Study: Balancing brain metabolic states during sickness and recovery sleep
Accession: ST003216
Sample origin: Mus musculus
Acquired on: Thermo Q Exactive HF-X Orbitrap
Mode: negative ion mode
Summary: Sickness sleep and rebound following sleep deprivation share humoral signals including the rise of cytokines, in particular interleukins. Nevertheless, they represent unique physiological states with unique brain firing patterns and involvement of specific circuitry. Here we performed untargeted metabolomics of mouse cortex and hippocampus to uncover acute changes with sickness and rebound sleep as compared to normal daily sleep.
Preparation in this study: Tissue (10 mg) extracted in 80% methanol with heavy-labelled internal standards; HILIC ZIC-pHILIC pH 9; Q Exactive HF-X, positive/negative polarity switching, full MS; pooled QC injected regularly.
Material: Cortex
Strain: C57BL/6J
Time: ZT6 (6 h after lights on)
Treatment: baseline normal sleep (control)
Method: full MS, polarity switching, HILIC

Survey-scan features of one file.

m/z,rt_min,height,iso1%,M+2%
94.9902,7.01,3.7e5,-,-
188.0926,7.01,3.4e5,-,-
181.0287,7.03,2.7e6,5,5
174.9565,7.03,1.8e6,-,-
111.0086,7.03,1.4e6,-,-
330.9185,7.03,1.0e6,-,-
312.9080,7.03,9.0e5,25,43
258.9207,7.03,7.4e5,-,-
286.9117,7.03,7.4e5,-,-
123.0215,7.03,5.6e5,-,-
211.0392,7.03,5.5e5,-,-
276.9313,7.03,4.0e5,-,-
147.0297,7.04,2.9e6,-,-
197.8077,7.04,2.8e6,-,-
195.8107,7.04,1.9e6,-,-
134.8945,7.04,1.2e6,-,-
70.9460,7.04,1.2e6,-,-
92.9279,7.04,1.1e6,-,-
232.9244,7.04,6.0e5,-,-
136.8915,7.04,4.2e5,-,-
107.0361,7.04,4.1e5,-,-
210.9314,7.06,2.0e6,-,-
132.8677,7.06,5.9e5,-,-
132.0300,7.06,5.7e5,-,-
174.8986,7.06,5.3e5,-,-
209.9340,7.06,4.6e5,17,39
139.0163,7.06,3.7e5,-,-
121.0293,7.08,3.4e6,-,-
87.0450,7.08,2.7e6,-,-
252.0658,7.08,1.9e6,8,-
87.0087,7.08,1.8e6,-,-
269.0544,7.08,1.4e6,9,28
215.0326,7.08,1.3e6,10,36
130.9571,7.08,1.2e6,-,-
72.9430,7.08,1.0e6,-,-
187.0376,7.08,9.9e5,10,62
185.0220,7.08,5.9e5,-,-
96.9617,7.08,5.6e5,-,-
198.9541,7.08,4.3e5,-,-
132.9541,7.08,4.2e5,-,-
158.0456,7.08,3.9e5,-,-
147.0297,7.10,3.2e6,-,-
196.0647,7.10,2.6e6,-,-
142.9984,7.10,1.8e6,6,-
89.0243,7.10,1.8e6,4,-
294.9931,7.10,1.6e6,7,-
92.9279,7.10,1.1e6,-,-
97.9730,7.10,7.8e5,-,-
96.9772,7.10,7.7e5,-,-
96.9714,7.10,5.5e5,13,32
96.9716,7.10,4.7e5,15,37
278.0878,7.10,3.5e5,-,-
293.9969,7.10,3.5e5,-,-
143.0460,7.10,3.4e5,-,-
187.0377,7.12,1.8e6,5,34
226.0123,7.12,1.5e6,7,36
192.0876,7.12,8.1e5,-,-
112.9878,7.12,7.6e5,-,-
255.0347,7.12,4.3e5,-,-
85.0294,7.14,9.9e5,-,-
151.0609,7.14,9.7e5,-,-
99.0086,7.14,9.0e5,-,-
156.9459,7.14,5.9e5,-,-
93.0344,7.16,3.4e6,-,-
145.0140,7.16,1.3e6,6,-
101.0242,7.16,8.9e5,-,-
76.9700,7.21,8.0e5,-,-
333.0953,7.21,6.7e5,12,-
107.0362,7.21,4.5e5,-,-
121.0293,7.23,4.0e6,-,-
151.0610,7.23,2.6e6,5,-
151.0399,7.23,6.6e5,-,-
105.0555,7.23,5.3e5,-,-
152.9956,7.25,1.2e6,-,-
120.0696,7.25,4.6e5,-,-
123.9019,7.25,4.1e5,-,-
287.0518,7.27,1.8e6,9,-
111.0198,7.27,1.2e6,5,-
84.0090,7.29,1.2e6,-,-
85.0294,7.29,1.0e6,-,-
172.9577,7.29,8.9e5,-,-
114.0559,7.31,4.1e6,-,-
93.0345,7.31,3.7e6,-,-
87.0450,7.31,3.2e6,-,-
143.1075,7.31,3.0e6,-,-
219.1752,7.31,2.9e6,-,-
120.0697,7.31,2.6e6,-,-
129.0919,7.31,2.4e6,-,-
166.9935,7.31,1.1e6,-,-
95.9801,7.31,9.7e5,-,-
101.0606,7.33,4.0e6,-,-
185.0123,7.33,6.0e5,-,-
316.9805,7.33,3.5e5,-,-
107.0362,7.38,4.5e6,-,-
132.0566,7.38,1.4e6,-,-
106.0409,7.38,1.2e6,-,-
246.0570,7.38,1.1e6,-,-
172.9577,7.38,1.1e6,-,-
166.9935,7.38,9.3e5,-,-
196.0647,7.38,8.6e5,-,-
109.0406,7.38,8.5e5,-,-
134.0358,7.38,5.5e5,-,-
171.0663,7.38,5.2e5,-,-
139.9844,7.40,2.0e6,-,-
123.0450,7.40,1.4e6,8,-
121.0293,7.42,4.1e6,-,-
165.0403,7.42,3.4e6,5,4
165.0192,7.42,1.6e6,10,-
336.8981,7.42,3.9e5,27,-
91.0220,7.44,4.5e6,-,-
211.0011,7.44,4.2e6,5,-
93.0345,7.44,3.5e6,-,-
129.0919,7.44,2.4e6,-,-
157.1232,7.46,4.0e6,-,-
138.0195,7.46,3.7e6,-,-
87.0450,7.46,3.1e6,-,-
94.9900,7.46,7.9e5,-,-
147.0297,7.48,3.6e6,-,-
87.0087,7.48,2.1e6,-,-
78.9590,7.48,5.6e5,-,-
167.0208,7.50,1.2e6,-,-
172.9577,7.51,9.8e5,-,-
94.9901,7.51,6.0e5,-,-
143.1075,7.53,3.0e6,-,-
85.0294,7.53,1.1e6,-,-
93.0345,7.55,3.8e6,-,-
84.0090,7.55,1.3e6,4,-
197.0218,7.55,1.3e6,5,-
115.0763,7.57,4.4e6,-,-
96.9695,7.57,4.3e6,-,-
226.9962,7.57,3.7e6,6,34
107.0362,7.57,1.0e6,-,-
208.9856,7.57,7.2e5,-,-
215.0327,7.57,4.2e5,-,-
132.0565,7.57,4.0e5,-,-
167.0209,7.59,3.5e6,6,-
156.9459,7.59,7.2e5,-,-
147.0297,7.61,4.4e6,-,-
185.0123,7.61,1.9e6,5,4
111.0086,7.61,1.6e6,-,-
76.9700,7.61,8.2e5,-,-
182.0730,7.61,3.4e5,-,-
180.0664,7.63,1.8e6,-,-
361.0069,7.63,4.7e5,-,-
166.9935,7.65,1.2e6,-,-
179.0559,7.65,6.3e5,-,-
143.1076,7.67,2.9e6,-,-
73.0294,7.67,1.9e6,-,-
101.0243,7.67,1.7e6,4,-
84.0090,7.67,1.3e6,-,-
85.0294,7.67,1.2e6,-,-
106.0409,7.67,6.5e5,-,-
121.0293,7.68,3.9e6,-,-
222.0981,7.68,3.0e6,8,-
166.9935,7.70,1.6e6,-,-
78.9590,7.70,5.2e5,-,-
160.0977,7.70,4.6e5,-,-
159.0773,7.72,2.4e6,8,-
145.0141,7.72,8.8e5,-,-
87.0087,7.74,3.2e6,-,-
341.1715,7.74,7.2e5,19,-
351.1987,7.74,7.1e5,9,-
437.0699,7.74,4.6e5,-,-
343.1782,7.74,4.6e5,13,-
87.0450,7.76,3.1e6,-,-
96.9695,7.76,2.9e6,-,-
173.0090,7.76,1.3e6,-,-
142.9984,7.76,1.2e6,5,-
401.1813,7.76,7.8e5,-,-
391.1542,7.76,7.5e5,18,26
189.0903,7.76,6.5e5,-,-
254.0152,7.76,5.5e5,-,-
393.1609,7.76,4.2e5,13,30
78.9589,7.78,5.5e5,-,-
95.9800,7.80,9.7e5,-,-
192.0229,7.82,8.3e5,-,-
226.9962,7.85,3.3e6,-,-
96.9695,7.85,3.1e6,-,-
228.9932,7.85,1.1e6,-,-
145.0140,7.85,8.3e5,-,-
102.0559,7.85,6.6e5,-,-
107.0362,7.85,6.5e5,-,-
190.0356,7.85,6.1e5,-,-
115.0763,7.87,4.3e6,-,-
195.0508,7.87,3.4e6,6,1
157.0365,7.91,1.6e6,-,-
112.0515,7.93,7.4e5,-,-
78.9589,7.93,5.0e5,-,-
87.0086,7.95,4.3e6,-,-
174.9565,7.95,3.1e6,-,-
111.0086,7.95,2.2e6,-,-
96.9695,7.95,2.0e6,-,-
209.0301,7.95,2.0e6,-,-
165.0403,7.95,1.8e6,-,-
73.0294,7.95,1.7e6,-,-
383.0464,7.95,1.3e6,-,-
101.0243,7.95,1.1e6,-,-
173.0929,7.95,1.1e6,8,-
174.0167,7.97,8.1e5,-,-
106.0409,7.97,6.1e5,-,-
